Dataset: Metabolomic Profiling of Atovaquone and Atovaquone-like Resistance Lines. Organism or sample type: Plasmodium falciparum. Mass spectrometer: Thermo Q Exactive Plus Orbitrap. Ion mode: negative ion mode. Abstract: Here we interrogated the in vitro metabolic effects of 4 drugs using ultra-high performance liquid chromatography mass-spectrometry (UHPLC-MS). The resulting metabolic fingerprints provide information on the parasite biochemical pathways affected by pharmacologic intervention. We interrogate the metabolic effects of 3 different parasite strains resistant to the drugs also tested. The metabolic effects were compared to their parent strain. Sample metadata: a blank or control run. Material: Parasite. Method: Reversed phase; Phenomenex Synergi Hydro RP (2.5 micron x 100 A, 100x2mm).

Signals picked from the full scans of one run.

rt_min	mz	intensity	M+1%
19.01	649.455	5.1e4	-
19.01	554.417	4.9e4	-
19.02	331.179	3.5e5	-
19.02	314.234	3.1e5	16
19.02	522.355	2.6e5	27
19.02	253.145	1.8e5	-
19.02	526.386	1.8e5	-
19.02	372.239	1.6e5	21
19.02	471.380	9.1e4	-
19.02	456.017	8.4e4	-
19.02	380.292	7.9e4	-
19.02	382.224	7.3e4	-
19.02	484.412	7.0e4	-
19.03	355.224	2.9e5	19
19.03	318.229	1.7e5	-
19.03	333.177	1.0e5	-
19.03	424.343	5.2e4	-
19.04	391.978	3.3e5	-
19.04	352.249	1.6e5	-
19.04	460.029	1.2e5	-
19.04	583.153	5.8e4	-
19.05	444.053	2.5e5	-
19.05	370.223	9.1e4	-
19.05	594.412	7.5e4	-
19.05	315.193	5.9e4	-
19.06	309.171	2.0e5	19
19.06	592.396	1.3e5	32
19.06	393.974	1.3e5	-
19.06	306.184	6.3e4	-
19.06	346.202	5.6e4	-
19.06	527.389	5.1e4	-
19.07	402.211	2.8e5	16
19.07	311.975	2.7e5	-
19.07	318.192	1.7e5	22
19.07	366.229	1.5e5	19
19.07	401.215	1.4e5	-
19.07	346.223	1.3e5	-
19.07	596.428	1.2e5	-
19.07	264.160	1.0e5	-
19.07	258.207	9.9e4	-
19.07	345.195	8.6e4	-
19.07	279.160	7.2e4	-
19.07	595.397	7.0e4	-
19.07	358.204	6.7e4	-
19.07	593.381	6.6e4	-
19.07	366.276	6.4e4	-
19.07	606.412	5.9e4	-
19.07	555.365	5.3e4	-
19.09	645.460	3.3e5	42
19.09	396.323	3.2e5	25
19.09	278.176	2.4e5	18
19.09	596.537	1.4e5	38
19.09	313.250	1.2e5	-
19.09	378.190	1.2e5	-
19.09	329.153	7.3e4	-
19.09	590.370	7.2e4	-
19.09	375.242	6.0e4	-
19.09	294.184	5.9e4	-
19.09	351.223	5.3e4	-
19.10	371.292	2.7e5	22
19.10	418.315	1.8e5	23
19.10	394.294	1.7e5	-
19.10	349.226	1.6e5	-
19.10	411.262	1.4e5	-
19.10	642.449	1.3e5	37
19.10	373.312	1.2e5	-
19.10	387.242	9.6e4	-
19.10	510.391	9.5e4	-
19.10	661.564	9.5e4	-
19.10	322.202	8.5e4	-
19.10	417.319	8.1e4	-
19.10	399.200	7.5e4	-
19.10	647.477	6.8e4	-
19.10	594.449	6.0e4	-
19.10	375.179	5.8e4	-
19.10	308.223	5.6e4	-
19.10	629.169	5.3e4	-
19.11	423.323	2.6e5	28
19.11	480.217	1.4e5	25
19.11	413.339	1.3e5	31
19.11	508.375	1.2e5	32
19.11	659.476	1.1e5	-
19.11	392.206	1.1e5	-
19.11	372.220	8.3e4	-
19.11	251.177	7.7e4	-
19.11	593.417	7.5e4	-
19.11	612.532	5.2e4	-
19.12	579.402	1.4e5	-
19.12	459.269	1.3e5	-
19.12	605.465	9.1e4	-
19.12	362.216	8.9e4	-
19.12	691.575	8.8e4	40
19.12	337.286	8.3e4	-
19.12	526.422	6.4e4	-
19.12	435.248	5.8e4	-
19.12	458.273	5.8e4	-
19.12	340.233	5.5e4	-
19.13	412.271	2.3e5	25
19.13	448.326	1.8e5	19
19.13	268.228	8.9e4	-
19.13	447.330	8.0e4	-
19.13	388.226	6.6e4	-
19.13	401.266	5.7e4	-
19.13	566.381	5.4e4	-
19.13	461.182	5.0e4	-
19.14	636.460	9.3e4	40
19.14	398.255	7.8e4	-
19.14	322.275	7.8e4	-
19.14	404.269	6.4e4	-
19.14	348.022	5.9e4	-
19.14	393.276	5.3e4	-
19.14	470.033	5.3e4	-
19.15	313.213	2.5e5	17
19.15	305.164	1.4e5	-
19.15	329.208	1.1e5	-
19.15	595.506	8.7e4	40
19.15	539.407	7.1e4	-
19.15	623.439	6.0e4	-
19.15	385.344	5.3e4	-
19.16	724.407	5.4e4	-
19.17	509.359	2.9e5	30
19.17	496.339	1.2e5	27
19.17	726.496	1.1e5	50
19.17	625.434	5.4e4	-
19.17	640.350	1.7e5	38
19.17	368.292	1.7e5	-
19.17	303.229	1.6e5	-
19.17	325.214	1.6e5	-
19.17	362.255	1.2e5	-
19.17	256.228	1.0e5	-
19.17	656.381	9.2e4	43
19.17	690.365	8.6e4	52
19.17	292.205	8.0e4	-
19.17	579.511	7.8e4	-
19.17	442.318	7.7e4	-
19.17	555.296	6.6e4	-
19.17	559.375	6.1e4	-
19.17	509.396	5.8e4	-
19.17	563.407	5.3e4	-
19.17	620.465	5.0e4	-
19.18	449.174	2.9e5	27
19.18	389.258	2.7e5	22
19.18	459.203	2.6e5	27
19.18	501.250	2.5e5	31
19.18	493.365	2.4e5	31
19.18	395.328	2.1e5	25
19.18	409.271	1.5e5	-
19.18	304.186	1.4e5	-
19.18	354.265	1.3e5	-
19.18	302.234	9.7e4	-
19.18	457.187	7.3e4	-
19.18	325.202	6.8e4	-
19.18	555.221	6.2e4	-
19.18	369.312	5.9e4	-
19.18	523.412	5.4e4	-
19.18	290.176	5.2e4	-
19.18	279.124	5.2e4	-
19.18	543.380	5.0e4	-
19.19	403.189	8.4e4	-
19.20	494.970	3.3e5	9
19.20	368.970	2.4e5	-
19.20	940.156	1.9e5	37
19.20	356.244	1.6e5	23
19.20	738.947	1.5e5	-
19.20	355.297	1.0e5	-
19.20	315.265	6.2e4	-
19.20	400.318	5.2e4	-
19.21	307.203	1.0e5	-
19.21	387.323	5.1e4	-
19.23	325.250	3.4e5	22
19.23	336.195	2.4e5	16
19.23	301.205	1.8e5	-
19.23	379.260	1.5e5	23
19.23	527.370	9.3e4	-
19.23	470.396	9.1e4	-
19.23	333.218	8.7e4	-
19.23	531.153	6.6e4	-
19.23	286.166	6.3e4	-
19.23	331.260	6.2e4	-
19.23	303.202	5.7e4	-
19.23	332.200	5.2e4	-
19.24	297.218	2.1e5	18
19.24	480.344	2.0e5	-
19.24	483.380	7.0e4	-
19.24	406.243	5.7e4	-
19.25	637.454	6.2e4	-
19.25	630.365	5.5e4	-
19.26	415.318	2.9e5	21
19.26	740.511	2.7e5	43
19.26	716.533	2.6e5	42
19.26	609.521	2.1e5	43
19.26	431.334	2.0e5	-
19.26	593.526	1.8e5	39
19.26	322.185	1.4e5	-
19.26	781.465	1.2e5	47
19.26	298.163	1.2e5	-
19.26	592.542	1.1e5	-
19.26	627.532	9.9e4	-
19.26	648.460	8.5e4	-
19.26	321.189	8.1e4	-
19.26	625.516	8.0e4	-
19.26	632.465	7.8e4	-
19.26	393.349	7.7e4	-
19.26	680.595	6.8e4	-
19.26	608.537	6.5e4	-
19.26	649.491	6.4e4	-
19.26	499.375	6.0e4	-
19.26	647.537	5.7e4	-
19.26	336.899	5.5e4	-
19.26	473.396	5.4e4	-
19.26	736.559	5.0e4	-
19.26	633.496	5.0e4	-
19.27	453.370	2.6e5	25
19.27	675.602	1.8e5	45
19.27	362.284	1.7e5	-
19.27	634.480	1.7e5	32
19.27	422.295	1.7e5	23
19.27	543.474	1.6e5	27
19.27	666.470	1.5e5	37
19.27	723.565	1.4e5	46
19.27	721.549	1.3e5	43
19.27	430.256	1.0e5	-
19.27	576.402	1.0e5	-
19.27	555.474	9.2e4	-
19.27	334.902	8.9e4	-
19.27	553.458	8.6e4	-
19.27	629.169	8.2e4	-
19.27	485.432	8.0e4	-
19.27	418.354	7.0e4	-
19.27	332.905	6.7e4	-
19.27	565.456	6.5e4	-
19.27	425.219	6.4e4	-
19.27	358.280	6.0e4	-
19.27	688.491	5.5e4	-
19.27	364.281	5.3e4	-
19.27	481.347	5.1e4	-
19.28	716.556	2.1e5	47
19.28	386.328	1.7e5	-
19.28	694.574	1.1e5	47
19.28	429.278	6.9e4	-
19.28	616.394	6.1e4	-
19.28	610.553	5.7e4	-
19.28	646.480	5.5e4	-
19.28	693.480	5.3e4	-
19.29	449.263	2.9e5	26
19.29	652.491	2.3e5	38
19.29	467.185	2.3e5	27
19.29	320.223	2.0e5	22
19.29	594.412	1.0e5	29
19.29	665.523	1.0e5	45
19.29	611.537	9.6e4	41
19.29	527.479	7.4e4	-
19.29	356.317	7.2e4	-
19.29	431.273	6.5e4	-
19.29	707.496	6.3e4	-
19.29	691.501	6.0e4	-
19.29	749.544	5.9e4	-
19.29	294.219	5.3e4	-
19.29	664.454	5.0e4	-
19.30	357.276	2.9e5	-
19.30	730.501	1.5e5	46
19.30	663.507	1.2e5	41
19.30	719.533	1.0e5	-
19.30	622.553	8.7e4	50
19.30	390.320	7.7e4	-
19.30	333.231	6.6e4	-
19.30	681.518	5.4e4	-
19.30	463.248	5.3e4	-
19.30	680.485	5.3e4	-
19.30	390.330	5.3e4	-
19.30	665.486	5.2e4	-
19.31	667.502	3.6e5	32
19.31	662.584	2.1e5	40
19.31	260.187	2.1e5	-
19.31	362.235	1.4e5	27
19.31	331.216	1.3e5	-
19.31	663.470	1.2e5	45
19.31	403.237	1.2e5	-
19.31	309.171	1.2e5	-
19.31	471.292	8.2e4	-
19.32	263.213	1.5e5	19
19.32	692.486	5.1e4	-
19.32	411.250	4.9e4	-
19.33	703.538	3.2e5	41
19.33	304.192	1.7e5	-
19.33	717.518	1.0e5	47
19.33	672.459	1.0e5	39
19.33	301.250	8.9e4	-
19.34	324.218	3.7e5	21
19.34	435.286	3.2e5	28
19.34	457.401	1.3e5	26
19.34	562.423	6.6e4	-
19.34	617.465	5.8e4	-
19.34	332.244	5.7e4	-
19.35	636.532	3.7e5	41
19.36	373.244	7.6e4	-
19.36	610.444	5.3e4	-
19.37	355.224	2.5e5	17
19.37	280.179	1.7e5	-
19.37	566.417	1.7e5	32
19.37	537.402	1.2e5	37
19.37	333.201	1.1e5	-
19.37	529.137	9.1e4	-
19.37	362.217	8.9e4	-
19.37	341.161	8.7e4	-
19.37	441.170	8.1e4	-
19.37	289.194	7.1e4	-
19.37	550.386	6.3e4	-
19.37	522.355	5.4e4	-
19.38	286.202	1.8e5	-
19.38	385.179	1.7e5	20
19.38	469.328	1.6e5	30
19.38	609.460	1.1e5	40
19.38	413.266	1.0e5	-
19.38	608.428	8.2e4	32
19.38	394.333	5.8e4	-
19.38	610.480	5.1e4	-
19.39	372.214	1.4e5	-
19.39	644.465	6.6e4	-
19.39	332.205	6.0e4	-
19.39	396.239	5.1e4	-
19.39	269.223	5.1e4	-
19.39	510.391	5.0e4	-
19.40	385.227	1.3e5	26
19.40	604.470	9.9e4	37
19.40	636.460	6.7e4	-
19.40	525.391	5.7e4	-
19.40	667.538	5.3e4	-
19.41	350.195	2.5e5	23
19.41	537.391	2.0e5	31
19.41	385.307	1.9e5	22
19.41	304.169	7.6e4	-
19.41	559.373	5.8e4	-
19.41	552.438	5.0e4	-
19.42	373.220	2.0e5	-
19.42	990.153	1.4e5	29
19.42	788.944	1.3e5	-
19.42	274.202	1.3e5	-
19.42	551.407	1.2e5	30
19.42	495.344	1.0e5	-
19.42	569.418	8.8e4	-
19.42	618.449	7.7e4	-
19.42	564.402	6.7e4	-
19.42	489.213	6.3e4	-
19.42	918.096	5.4e4	-
19.42	387.250	5.0e4	-
19.43	371.255	3.1e5	21
19.43	393.968	2.0e5	-
19.43	568.433	1.1e5	35
19.43	580.433	1.0e5	31
19.43	494.396	8.0e4	-
19.43	497.360	7.8e4	-
19.43	747.565	6.4e4	-
19.43	371.973	6.0e4	-
19.43	567.402	5.2e4	-
19.44	316.249	2.9e5	19
19.44	305.208	1.4e5	-
19.44	391.274	1.4e5	-
19.44	347.234	1.2e5	-
19.44	347.211	1.1e5	-
19.44	549.391	8.9e4	-
19.44	405.259	8.6e4	-
19.44	539.407	7.8e4	-
19.44	375.242	7.8e4	-
19.44	424.344	7.4e4	-
19.44	624.496	6.8e4	-
19.44	332.223	6.7e4	-
19.44	322.239	6.4e4	-
19.44	525.427	5.4e4	-
19.44	404.262	5.0e4	-
19.45	294.207	1.4e5	23
19.45	293.187	1.2e5	-
19.45	316.169	1.0e5	-
19.45	425.266	9.3e4	-
19.45	336.218	9.0e4	-
19.45	507.344	5.5e4	-
19.45	323.271	1.7e5	-
19.45	424.355	5.4e4	-
19.46	563.407	7.1e4	-
19.47	384.239	1.4e5	22
19.47	330.184	1.2e5	21
19.47	382.260	1.2e5	-
19.47	435.270	1.0e5	24
19.47	362.282	9.9e4	-
19.47	434.273	5.8e4	-
19.47	415.282	4.9e4	-
19.48	544.966	3.5e5	12
19.48	419.292	1.0e5	-
19.48	526.495	7.3e4	-
19.48	251.153	7.2e4	-
19.48	426.342	5.3e4	-
19.48	521.360	5.2e4	-
19.49	316.213	1.7e5	16
19.49	386.255	1.2e5	-
19.49	470.396	1.0e5	26
19.50	397.271	1.6e5	21
19.50	457.365	1.1e5	-
19.50	318.229	9.9e4	-
19.50	621.522	7.2e4	-
19.50	692.559	6.8e4	44
